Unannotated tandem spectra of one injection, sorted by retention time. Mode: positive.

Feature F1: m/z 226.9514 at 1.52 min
++++ (above 50% of base peak): 158.9641
+++ (20-50%): 95.0663,108.9845,138.0547,151.0825
++ (5-20%): 103.0916,122.0656,124.0361,128.1076,139.0577,140.1423,141.1478,143.1281,158.9950

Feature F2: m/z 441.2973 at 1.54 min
++++ (above 50% of base peak): 236.0327
+++ (20-50%): 441.2968
++ (5-20%): 237.0373
+ (below 5%): 175.0356,238.0292,304.0189,377.2168

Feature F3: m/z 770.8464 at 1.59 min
++++ (above 50% of base peak): 226.9521
+++ (20-50%): 158.9637,175.0333,236.0330,362.9247,372.0057,430.9130
++ (5-20%): 291.9794,304.0197,311.0064,495.9330,498.8971,517.9235,634.8793

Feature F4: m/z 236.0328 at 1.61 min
++++ (above 50% of base peak): 105.0688
+++ (20-50%): 146.0569,151.0381,236.0304
++ (5-20%): 103.0527,105.9957,106.0634,115.0539,117.9861,123.0908,130.0644,132.0810,145.0730,167.0822

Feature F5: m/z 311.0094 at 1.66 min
++++ (above 50% of base peak): 175.0337
++ (5-20%): 110.0690,120.0805,130.0640,136.0743,176.0385,248.1030
+ (below 5%): 128.9516,129.1008,131.0849,138.0645,144.0816,195.1118,273.1420

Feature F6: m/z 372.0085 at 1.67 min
++++ (above 50% of base peak): 236.0320
++ (5-20%): 121.0651,122.0951,129.1011,139.0490,140.1156,147.0632,164.9969,175.0349,183.0852,214.0523,241.0292,359.2051,370.1832

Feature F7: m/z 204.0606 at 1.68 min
++++ (above 50% of base peak): 97.9671,118.0643,121.0259,142.0613,143.0714
+++ (20-50%): 97.0745,100.9679,105.0683,120.0826,130.0652,132.0818,133.0746,138.0536,146.0600

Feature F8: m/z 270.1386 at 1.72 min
++++ (above 50% of base peak): 163.0867
+++ (20-50%): 135.0910
++ (5-20%): 107.0596,164.0901

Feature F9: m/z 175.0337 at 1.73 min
++++ (above 50% of base peak): 130.0660,158.0833,173.1074
+++ (20-50%): 128.0622,157.0770
++ (5-20%): 95.0458,103.0528,111.9826,115.0518,116.0504,117.0719,128.1423,143.0704,156.0811

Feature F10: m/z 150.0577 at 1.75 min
++++ (above 50% of base peak): 103.0537,105.0693
++ (5-20%): 99.0513,104.0521,106.0686,107.0462,107.0604,110.0302,120.0720,123.0956,124.1001,130.0511,134.0490,137.9885

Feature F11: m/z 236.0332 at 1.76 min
++++ (above 50% of base peak): 105.0689
++ (5-20%): 100.0739,103.0523,106.0643,107.0483,120.0801,123.0902,128.0490,132.0795,146.0600,147.0630,151.0375,157.0727,192.1006

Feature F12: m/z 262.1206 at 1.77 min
++++ (above 50% of base peak): 104.0510,130.0498,132.1014,183.0916,198.1122
+++ (20-50%): 130.0629,134.0265,144.0798,146.0602,156.0799,244.1186
++ (5-20%): 126.1017,128.1065,170.1191

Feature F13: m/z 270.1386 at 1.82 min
++++ (above 50% of base peak): 163.0865
+++ (20-50%): 135.0908
++ (5-20%): 97.9677,107.0587,164.0892
+ (below 5%): 103.0530,150.0777,270.1396

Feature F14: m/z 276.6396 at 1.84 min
++++ (above 50% of base peak): 99.0534,105.0692,130.0639,132.0436,148.0859,192.0928,206.1535,220.0872
+++ (20-50%): 96.0444,103.0536,104.0518,120.0809,130.0856,158.0604

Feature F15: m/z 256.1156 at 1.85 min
++++ (above 50% of base peak): 102.9289,193.1336,256.1157
+++ (20-50%): 100.0748,108.0432,120.9390,130.0479,134.0255,139.0981,143.9570,149.0714,163.1253,164.0953,183.0943

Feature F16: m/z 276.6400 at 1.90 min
++++ (above 50% of base peak): 105.0688,160.0798
+++ (20-50%): 99.0549,112.0858,120.0788,132.0435,146.0585,192.0931,206.1491,220.0883,275.1114
++ (5-20%): 104.0514,131.0500,176.9898

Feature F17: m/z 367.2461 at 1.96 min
++++ (above 50% of base peak): 367.2459
+++ (20-50%): 286.2056
++ (5-20%): 135.0910,164.0698,181.0967,236.0324,286.7064,365.1036
+ (below 5%): 126.1025,175.0341,222.1588,230.1656,239.1861,350.2188

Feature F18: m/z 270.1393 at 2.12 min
++++ (above 50% of base peak): 163.0868
+++ (20-50%): 135.0911
++ (5-20%): 106.0644,107.0591,149.0704,164.0901
+ (below 5%): 97.9673,103.0380,211.0892,270.1382

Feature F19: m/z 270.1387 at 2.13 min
++++ (above 50% of base peak): 163.0869
+++ (20-50%): 135.0910
++ (5-20%): 107.0588,149.0699,164.0897
+ (below 5%): 97.9677,106.0639,270.1390

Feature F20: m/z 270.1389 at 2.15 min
++++ (above 50% of base peak): 163.0867
+++ (20-50%): 135.0911
++ (5-20%): 107.0588,149.0701,164.0900
+ (below 5%): 97.9674,270.1389

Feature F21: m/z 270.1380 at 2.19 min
++++ (above 50% of base peak): 163.0866
+++ (20-50%): 135.0907
++ (5-20%): 107.0486,107.0586,149.0703,164.0895
+ (below 5%): 270.1378

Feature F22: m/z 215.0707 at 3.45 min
++++ (above 50% of base peak): 167.0727,168.0808
+++ (20-50%): 154.0657
++ (5-20%): 96.0789,98.0586,103.0525,105.0688,115.0546,130.0639,143.0726,145.0755,166.0655,169.0827,170.0951

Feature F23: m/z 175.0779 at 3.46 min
++++ (above 50% of base peak): 115.0521,117.0672,128.0599,130.0652,132.0821,157.0763
+++ (20-50%): 104.0491,106.0642,127.0516,132.0440,134.0497,143.0737,158.0891,163.0611

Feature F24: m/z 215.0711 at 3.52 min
++++ (above 50% of base peak): 105.0678,168.0790
+++ (20-50%): 96.0784,103.0524,130.0661,144.0834,148.0187,155.0586,166.0677,167.0747,171.0922,173.0934,187.1217,188.1288

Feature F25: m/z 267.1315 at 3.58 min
++++ (above 50% of base peak): 107.0478
+++ (20-50%): 120.0786,134.0266,196.0939,267.1326
++ (5-20%): 96.0791,97.9671,99.0904,103.0542,108.0522,112.0051,112.0363,112.0860,130.0627

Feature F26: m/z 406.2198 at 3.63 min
++++ (above 50% of base peak): 349.6779
+++ (20-50%): 199.1087,350.1786,406.2186
++ (5-20%): 110.0708,120.0791,129.1018,156.1001,183.1486,227.1031,273.0668,323.1995,350.6790,401.2136

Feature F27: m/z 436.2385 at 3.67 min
++++ (above 50% of base peak): 308.1548,430.8975
+++ (20-50%): 204.1239,217.1075,227.1395,230.1118,300.1439,316.6710,317.1744
++ (5-20%): 128.1057,133.0629,259.0771,385.2095,431.2309

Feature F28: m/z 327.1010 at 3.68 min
++++ (above 50% of base peak): 107.0476
+++ (20-50%): 162.0214
++ (5-20%): 108.0517,110.0695,116.0157,120.0799,144.0100,160.9889,179.0001
+ (below 5%): 105.0694,116.9625,131.0485,134.0285,193.0990

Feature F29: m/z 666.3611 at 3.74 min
++++ (above 50% of base peak): 657.8496,658.3518
+++ (20-50%): 658.8513,666.3625
++ (5-20%): 133.0600,227.1393,298.1751,635.8551,636.3549,649.3386,659.3548
+ (below 5%): 199.1438,591.8215,649.8409

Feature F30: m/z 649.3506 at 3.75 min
++++ (above 50% of base peak): 640.8392,641.3392
+++ (20-50%): 227.1394,641.8396,649.3495
++ (5-20%): 133.0595,199.1452,298.1767,618.8442,619.3444,619.8434,632.3245,642.3380
+ (below 5%): 575.3098

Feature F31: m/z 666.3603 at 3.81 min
++++ (above 50% of base peak): 657.8492,658.3506
+++ (20-50%): 227.1391,658.8514,666.3622
++ (5-20%): 298.1758,635.8544,636.3560,636.8572,649.3375,659.3536
+ (below 5%): 133.0602,591.8239,649.8380

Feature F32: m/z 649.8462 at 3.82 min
++++ (above 50% of base peak): 640.8392,641.3369
+++ (20-50%): 227.1388,619.3415,641.8367,649.8500
++ (5-20%): 101.0698,133.0599,199.1442,200.1027,298.1760,618.8439,619.8432,642.3365

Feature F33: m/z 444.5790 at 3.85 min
++++ (above 50% of base peak): 133.0598,199.1431,227.1390,396.8815,432.8987,438.9033
+++ (20-50%): 100.0743,200.1025,273.0648,298.1756,327.1132,397.2154,433.2325,439.2368

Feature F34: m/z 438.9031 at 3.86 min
++++ (above 50% of base peak): 217.1069
+++ (20-50%): 173.0823,209.0918,296.1580,300.1463,317.6599,318.1722,322.6878,327.1127,421.7634,422.2645,435.2374,436.2076
++ (5-20%): 437.2162

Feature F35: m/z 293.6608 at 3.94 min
++++ (above 50% of base peak): 120.0797
+++ (20-50%): 193.1338
++ (5-20%): 95.0589,103.0533,110.0695,112.0839,129.1011,134.0262,136.0736,137.1067,166.0863,173.0694,193.0964,278.1617

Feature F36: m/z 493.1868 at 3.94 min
++++ (above 50% of base peak): 257.0996
++ (5-20%): 120.0796,129.1004,136.0610,187.1073,201.1242,230.1406,258.1019,259.0758,261.0860,316.7106,317.1115
+ (below 5%): 128.1082,183.0338

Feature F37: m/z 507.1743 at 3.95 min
++++ (above 50% of base peak): 136.0744,183.1495,233.1285,257.0995,297.1049,310.1773,394.1619
+++ (20-50%): 128.1072,134.0266,197.1275,211.1451,230.1370,234.1305,271.0831

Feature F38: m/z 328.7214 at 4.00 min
++++ (above 50% of base peak): 104.0522,129.1014,185.1651,228.1262
+++ (20-50%): 120.0793,128.0697,129.0686,136.0751,205.1187,213.1588,226.1660,234.1434,249.1363,271.1399

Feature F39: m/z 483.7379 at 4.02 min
++++ (above 50% of base peak): 483.7378
+++ (20-50%): 136.0754,183.1499,211.1434,233.1286,261.1226,297.1370,395.2417
++ (5-20%): 120.0785,132.0649,353.6809,374.2066,402.2035,402.7015

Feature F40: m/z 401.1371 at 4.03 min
++++ (above 50% of base peak): 110.0703,120.0798,128.1063,129.1026,132.1003,224.1269,243.1500
+++ (20-50%): 107.0476,148.0770,149.0715,150.0585,226.1051,352.0426,401.1381

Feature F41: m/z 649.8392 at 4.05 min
++++ (above 50% of base peak): 641.3325
+++ (20-50%): 227.1388,619.3417,640.8397,641.8322,642.3361,649.8476
++ (5-20%): 133.0587,298.1756,374.1310,528.2661,528.7678,619.8373,633.3223

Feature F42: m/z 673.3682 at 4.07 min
++++ (above 50% of base peak): 664.8574,665.3589
+++ (20-50%): 665.8605,673.3708
++ (5-20%): 227.1388,241.1546,312.1914,642.8622,643.3652,656.3451,666.3631
+ (below 5%): 133.0595,298.1754,643.8644

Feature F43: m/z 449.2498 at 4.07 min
++++ (above 50% of base peak): 133.0602,227.1387,241.1550,333.2208,401.2199,437.9044
+++ (20-50%): 100.0744,200.1033,201.1232,213.1597,333.7232,443.9102,445.2351,447.2761

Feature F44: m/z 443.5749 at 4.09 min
++++ (above 50% of base peak): 333.2208
+++ (20-50%): 201.1229,333.7221
++ (5-20%): 128.1059,131.1285,132.0649,169.1329,197.1289,226.1553,229.1195,244.1651,267.1669,385.7133,386.2124

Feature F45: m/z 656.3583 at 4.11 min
++++ (above 50% of base peak): 647.8475,648.3474
+++ (20-50%): 648.8488,656.3596
++ (5-20%): 227.1390,241.1546,298.1766,312.1911,625.8524,626.3513,626.8530,639.3340,649.3480
+ (below 5%): 133.0597

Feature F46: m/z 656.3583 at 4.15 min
++++ (above 50% of base peak): 647.8467,648.3476
+++ (20-50%): 648.8491,656.3606
++ (5-20%): 133.0597,227.1388,241.1543,625.8527,626.3533,649.3489
+ (below 5%): 312.1921,581.8195,626.8517,639.3374

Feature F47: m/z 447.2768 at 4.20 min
++++ (above 50% of base peak): 365.2305
+++ (20-50%): 201.1232,333.2202,365.7335
++ (5-20%): 120.0812,129.1017,132.0645,224.1296,244.1665,271.1058,272.1913,275.0993,333.7237,447.2773

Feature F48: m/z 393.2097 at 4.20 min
++++ (above 50% of base peak): 393.2093
++ (5-20%): 107.0478,132.1016,148.0749,224.1287
+ (below 5%): 120.0795,128.1063,136.0744,149.0219,156.1018,162.0904,174.1119,206.1172,218.0767

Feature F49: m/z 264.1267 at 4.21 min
++++ (above 50% of base peak): 95.0222
+++ (20-50%): 183.0918
++ (5-20%): 96.0253,100.1106,103.0540,113.0347,120.0797,128.0611,129.0686,130.0627,131.0488,131.9727,156.0788,261.1402

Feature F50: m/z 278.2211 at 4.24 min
++++ (above 50% of base peak): 114.0907,142.0861,230.1976
+++ (20-50%): 120.0798,185.1652,213.1637
++ (5-20%): 100.0744,105.0689,115.0933,131.1279,173.0803,188.1755,231.1999
+ (below 5%): 278.2218

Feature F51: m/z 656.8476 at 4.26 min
++++ (above 50% of base peak): 648.3403,648.8411
+++ (20-50%): 626.3453,647.8470,649.3414,656.8534
++ (5-20%): 133.0601,227.1393,241.1548,278.0469,312.1911,626.8471,627.3448,649.8430

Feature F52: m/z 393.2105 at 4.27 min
++++ (above 50% of base peak): 393.2092
+++ (20-50%): 120.0797,148.0753,224.1282
++ (5-20%): 107.0480,110.0696,116.0692,128.1057,132.1007,136.0755,149.0227,162.0919,213.1239,258.1246

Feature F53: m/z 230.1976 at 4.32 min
++++ (above 50% of base peak): 100.0388,101.0228,107.0496,120.0812,125.0690,130.0649,142.0638,148.0744
+++ (20-50%): 96.0802,132.0799,144.0828,149.0685,181.0969,225.0170

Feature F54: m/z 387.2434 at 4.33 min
++++ (above 50% of base peak): 387.2430
+++ (20-50%): 286.2059
++ (5-20%): 175.0864,204.0655,286.7074
+ (below 5%): 112.0856,115.0856,126.1017,158.0602,221.0915,230.1658,239.1873,243.1624,378.7289

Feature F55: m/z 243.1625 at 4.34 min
++++ (above 50% of base peak): 105.0687
+++ (20-50%): 122.0955,130.0648,188.0706
++ (5-20%): 106.0714,112.0861,115.0859,120.0792,146.0598,159.0913,170.0596,214.1524,240.1370,241.0982

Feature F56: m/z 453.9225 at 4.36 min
++++ (above 50% of base peak): 241.1544,401.2197,448.2478
+++ (20-50%): 114.0903,132.0646,133.0599,213.1601,255.1707,372.2390,438.9140,442.2420,442.9107,445.2385,452.2421

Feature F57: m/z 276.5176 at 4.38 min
++++ (above 50% of base peak): 114.0909,120.0801
+++ (20-50%): 105.0686,122.0942,126.1015,129.1007,130.0649,142.0869,151.0851,175.0858,188.0724,197.1264,212.1456,258.1814

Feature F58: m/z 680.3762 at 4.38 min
++++ (above 50% of base peak): 372.2368,671.8644,672.3634
+++ (20-50%): 241.1535,372.7409,672.8696,680.3771
++ (5-20%): 255.1698,326.2064,374.1588,456.1726,649.8757,650.3781,672.4194

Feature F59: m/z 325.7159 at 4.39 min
++++ (above 50% of base peak): 104.0515,129.1013,226.1546,249.1304
+++ (20-50%): 116.0695,146.0626,150.0577,169.1333,269.1731
++ (5-20%): 133.0304,197.1280,227.1574,244.1652,270.1427

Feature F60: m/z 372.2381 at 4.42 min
++++ (above 50% of base peak): 372.2375
+++ (20-50%): 279.1978
++ (5-20%): 159.0916,188.0705,279.6986
+ (below 5%): 112.0857,126.1019,205.0972,230.1648,256.2115,280.2007,284.2083,342.7133,363.7234

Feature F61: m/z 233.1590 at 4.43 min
++++ (above 50% of base peak): 99.9863,112.0860,126.1015,173.0407,188.1512
+++ (20-50%): 120.0805,127.0853,159.0920,161.0955,162.1239,187.0840,188.0709,194.1651,231.1153

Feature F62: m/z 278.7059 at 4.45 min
++++ (above 50% of base peak): 177.0654,221.0928
+++ (20-50%): 120.0796
++ (5-20%): 103.0526,105.0683,114.0888,115.0839,130.0635,131.0483,149.0707,159.0924,220.0872,233.1279,261.0757

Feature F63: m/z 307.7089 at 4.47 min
++++ (above 50% of base peak): 305.1109
+++ (20-50%): 131.0483
++ (5-20%): 111.0785,112.0859,120.0795,126.1022,130.0653,162.0224,177.0657,188.0722,305.1602,306.1121,307.7083
+ (below 5%): 158.0916

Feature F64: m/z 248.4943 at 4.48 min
++++ (above 50% of base peak): 126.1016,130.0643,159.0916,188.0705,233.1590
+++ (20-50%): 112.0858,115.0854,132.0798,146.0593,170.0600,214.1520,225.1708,242.1971
++ (5-20%): 118.0639

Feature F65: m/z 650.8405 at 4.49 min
++++ (above 50% of base peak): 642.3284,642.8305
+++ (20-50%): 227.1385,643.3301
++ (5-20%): 132.0642,298.1761,372.2367,576.3024,620.3351,620.8371,621.3315,633.8172,643.8333,650.8414

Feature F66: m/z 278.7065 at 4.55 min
++++ (above 50% of base peak): 120.0797
+++ (20-50%): 131.0484,177.0652
++ (5-20%): 103.0531,105.0682,121.0823,126.1016,130.0649,151.0862,158.0600,188.0714,219.0755,220.0890,221.0923

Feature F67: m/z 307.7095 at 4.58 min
++++ (above 50% of base peak): 114.0904,142.0860
+++ (20-50%): 130.0639,185.1651,188.0704,188.1754,213.1598
++ (5-20%): 112.0850,159.0923,171.1496,237.8308,253.1658,287.2436,307.7090

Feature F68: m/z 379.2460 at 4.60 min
++++ (above 50% of base peak): 379.2454
+++ (20-50%): 286.2056
++ (5-20%): 159.0917,188.0706,286.7071
+ (below 5%): 112.0858,126.1017,205.0971,230.1649,239.1865,256.2130,284.2082,349.7212,370.7323

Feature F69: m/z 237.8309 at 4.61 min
++++ (above 50% of base peak): 159.0915
+++ (20-50%): 105.0684,112.0858,115.0853,126.1011,130.0652,132.0799,158.0836,188.1508,237.8310
++ (5-20%): 122.0955,188.0698,221.1596,225.1704

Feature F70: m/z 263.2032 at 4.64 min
++++ (above 50% of base peak): 101.0584,111.0428,129.0541
+++ (20-50%): 130.0638
++ (5-20%): 99.0794,115.0856,120.0795,126.1012,131.0481,135.1007,146.0596,159.0917,188.0708,227.1281

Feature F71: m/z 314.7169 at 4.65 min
++++ (above 50% of base peak): 314.7163
+++ (20-50%): 188.0707,205.0977
++ (5-20%): 112.0844,115.0853,126.1016,130.0644,142.0853,146.0590,159.0925,221.1607,237.8307,253.1663,263.2023

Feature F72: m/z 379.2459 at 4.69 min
++++ (above 50% of base peak): 379.2453
+++ (20-50%): 286.2055
++ (5-20%): 159.0915,188.0705,286.7071
+ (below 5%): 112.0857,126.1016,205.0969,230.1649,239.1863,253.1656,256.2130,349.7212,370.7321

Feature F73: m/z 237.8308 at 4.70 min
++++ (above 50% of base peak): 105.0685,159.0916,188.0709
+++ (20-50%): 112.0852,122.0951,130.0644,132.0796,146.0595,157.1084,237.8310
++ (5-20%): 115.0856,158.0835,170.0602,225.1712

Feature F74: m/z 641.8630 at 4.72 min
++++ (above 50% of base peak): 379.2452,633.3511,633.8528
+++ (20-50%): 379.7467,634.3547,641.8649
++ (5-20%): 227.1393,298.1758,380.2483,611.3574,611.8593,624.8391,634.8562
+ (below 5%): 612.3585

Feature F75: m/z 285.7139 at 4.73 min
++++ (above 50% of base peak): 112.0859,130.0642,151.0382,159.0923,188.0698,239.1501,285.7137
+++ (20-50%): 114.0542,115.0856,120.0793,126.1017,146.0600,185.1038,237.8319

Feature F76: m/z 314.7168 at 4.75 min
++++ (above 50% of base peak): 114.0901,142.0855
+++ (20-50%): 188.1757,213.1597
++ (5-20%): 115.0936,143.0889,150.1290,171.1492,185.1647,196.1332,214.1627,220.1677,301.2596
+ (below 5%): 227.1754

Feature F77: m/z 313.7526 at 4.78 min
++++ (above 50% of base peak): 114.0902,142.0855
+++ (20-50%): 185.1648,188.1756,213.1597
++ (5-20%): 115.0935,143.0890,150.1290,171.1493,196.1331,214.1630,220.1677,301.2598,313.7521

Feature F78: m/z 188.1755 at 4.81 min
++++ (above 50% of base peak): 97.9670,105.0693,115.0543
+++ (20-50%): 106.0659,116.0477,116.9716,117.0669,119.0675,128.9392,129.0657,137.1054,144.0427,144.0798,174.0331

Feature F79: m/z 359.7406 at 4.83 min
++++ (above 50% of base peak): 359.7397
+++ (20-50%): 286.2056
++ (5-20%): 114.0894,120.0793,134.0264,142.0850,185.1396,185.1650,286.7072,356.2173
+ (below 5%): 197.1287,213.1585,326.2463,357.2197

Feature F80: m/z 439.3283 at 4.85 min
++++ (above 50% of base peak): 136.0610,144.0653,229.1547
+++ (20-50%): 96.0443,120.0794,126.0555,126.1011,129.1016,181.0962
++ (5-20%): 110.0701,142.0837,343.2201,384.2336,437.2726

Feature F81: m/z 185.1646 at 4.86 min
++++ (above 50% of base peak): 97.9683,113.9632,115.0527
+++ (20-50%): 100.9284,103.0525,105.0687,122.0577,125.0501,128.9366,130.0652,143.0715,144.1119,146.0608,183.0921

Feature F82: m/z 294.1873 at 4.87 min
++++ (above 50% of base peak): 188.0706,253.1658
+++ (20-50%): 112.0857,130.0644,146.0592,159.0917,185.1031,205.0969,225.1709,270.1923,271.1830
++ (5-20%): 132.0798,254.1684,288.2030

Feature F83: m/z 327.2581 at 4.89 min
++++ (above 50% of base peak): 114.0903,142.0855,171.1492
+++ (20-50%): 199.1443,213.1626,230.1976,312.2281
++ (5-20%): 115.0932,118.0675,143.0888,172.1521,185.1645,188.1751,327.2553

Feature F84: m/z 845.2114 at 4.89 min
++++ (above 50% of base peak): 136.0609,348.0702
++ (5-20%): 137.0632,349.0729,540.0347
+ (below 5%): 410.0267,845.2127

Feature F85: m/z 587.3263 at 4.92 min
++++ (above 50% of base peak): 133.0850,585.2875
++ (5-20%): 97.0271,99.0423,111.0428,127.0853,129.0528,134.0872,136.0613,155.0708,177.1115,213.1230,253.1672,270.1931

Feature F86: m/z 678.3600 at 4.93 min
++++ (above 50% of base peak): 348.0695,670.3538,678.3584
+++ (20-50%): 97.0272,133.0852,136.0604,296.0939,414.2296,513.3191,524.6083,547.3241,570.3134,669.8502,673.3638

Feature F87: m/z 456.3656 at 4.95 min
++++ (above 50% of base peak): 114.0901,142.0855,334.7622,343.2814,456.3657
+++ (20-50%): 136.0608,185.1644,213.1596,326.2440,335.2626
++ (5-20%): 126.0531,182.0482,266.1071,344.2823

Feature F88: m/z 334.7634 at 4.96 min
++++ (above 50% of base peak): 114.0901,142.0855
+++ (20-50%): 185.1646,213.1604,326.2450
++ (5-20%): 115.0935,143.0888,214.1635,230.1973,327.2483,334.7627
+ (below 5%): 100.0743,131.1283,186.1679

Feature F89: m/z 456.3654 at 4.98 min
++++ (above 50% of base peak): 114.0902,142.0854,334.7628,343.2816,456.3656
+++ (20-50%): 185.1643,213.1603,326.2436,335.2628,344.2854
++ (5-20%): 143.0885,230.1974,327.2467,335.7646

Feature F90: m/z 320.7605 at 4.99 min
++++ (above 50% of base peak): 100.1106,114.0902,142.0856
+++ (20-50%): 128.1058,156.1013,188.1755,213.1597,227.1750
++ (5-20%): 157.1368,171.1490,185.1643,199.1802,210.1491,320.7590

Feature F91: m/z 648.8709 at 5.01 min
++++ (above 50% of base peak): 334.7618,631.3541,640.3585,640.8600
+++ (20-50%): 133.0852,177.1124,335.2647,641.3617,643.8204,648.8717
++ (5-20%): 155.0694,618.3629,632.3568,644.3222

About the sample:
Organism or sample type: Photorhabdus or Xenorhabdus
Mass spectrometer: impact
Preparation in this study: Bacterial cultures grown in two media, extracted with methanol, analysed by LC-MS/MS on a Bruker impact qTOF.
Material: bacterial culture extract
Method: Bruker impact qTOF LC-MS/MS
Extract: methanol
Study: PhotoXeno Thai screen
Keywords: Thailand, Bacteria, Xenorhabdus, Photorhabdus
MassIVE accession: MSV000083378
